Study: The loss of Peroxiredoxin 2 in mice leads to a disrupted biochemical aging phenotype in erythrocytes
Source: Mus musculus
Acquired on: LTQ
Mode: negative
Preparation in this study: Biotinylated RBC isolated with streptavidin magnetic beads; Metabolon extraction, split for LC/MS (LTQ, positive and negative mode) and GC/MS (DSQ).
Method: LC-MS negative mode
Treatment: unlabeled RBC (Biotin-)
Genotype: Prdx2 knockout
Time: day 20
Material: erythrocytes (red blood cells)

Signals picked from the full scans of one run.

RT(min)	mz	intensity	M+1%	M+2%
0.57	335.0	1.8e3	-	-
0.57	272.0	1.6e3	-	-
0.57	263.1	1.0e3	-	-
0.58	522.1	5.3e3	-	-
0.58	579.1	2.3e3	-	-
0.58	286.2	1.7e3	-	-
0.59	524.0	1.2e3	-	-
0.59	332.5	1.2e3	-	-
0.59	176.6	1.2e4	-	-
0.59	338.1	9.4e3	-	-
0.59	524.9	4.7e3	-	-
0.59	445.1	3.4e3	-	-
0.59	257.1	2.8e3	-	-
0.59	247.1	2.4e3	-	-
0.59	374.9	1.3e3	-	-
0.60	380.7	1.2e4	-	-
0.60	451.8	9.1e3	-	-
0.60	460.5	8.7e3	-	-
0.60	372.9	7.9e3	-	-
0.60	478.4	7.6e3	-	-
0.60	646.6	6.7e3	51	-
0.60	134.2	5.9e3	-	-
0.60	154.1	3.9e3	-	-
0.60	464.8	3.7e3	-	-
0.60	436.8	3.3e3	20	-
0.60	280.9	2.4e3	-	-
0.60	271.2	2.1e3	-	-
0.60	711.8	2.1e3	40	-
0.60	544.7	2.1e3	-	-
0.60	812.8	2.0e3	-	-
0.60	640.6	1.9e3	-	-
0.60	480.7	1.9e3	-	-
0.60	656.4	1.8e3	-	-
0.60	447.0	1.8e3	-	-
0.60	236.2	1.5e3	-	-
0.60	558.0	1.3e3	-	-
0.60	718.5	1.2e3	-	-
0.61	616.6	1.0e4	-	-
0.61	684.4	7.9e3	-	-
0.61	582.6	7.7e3	-	-
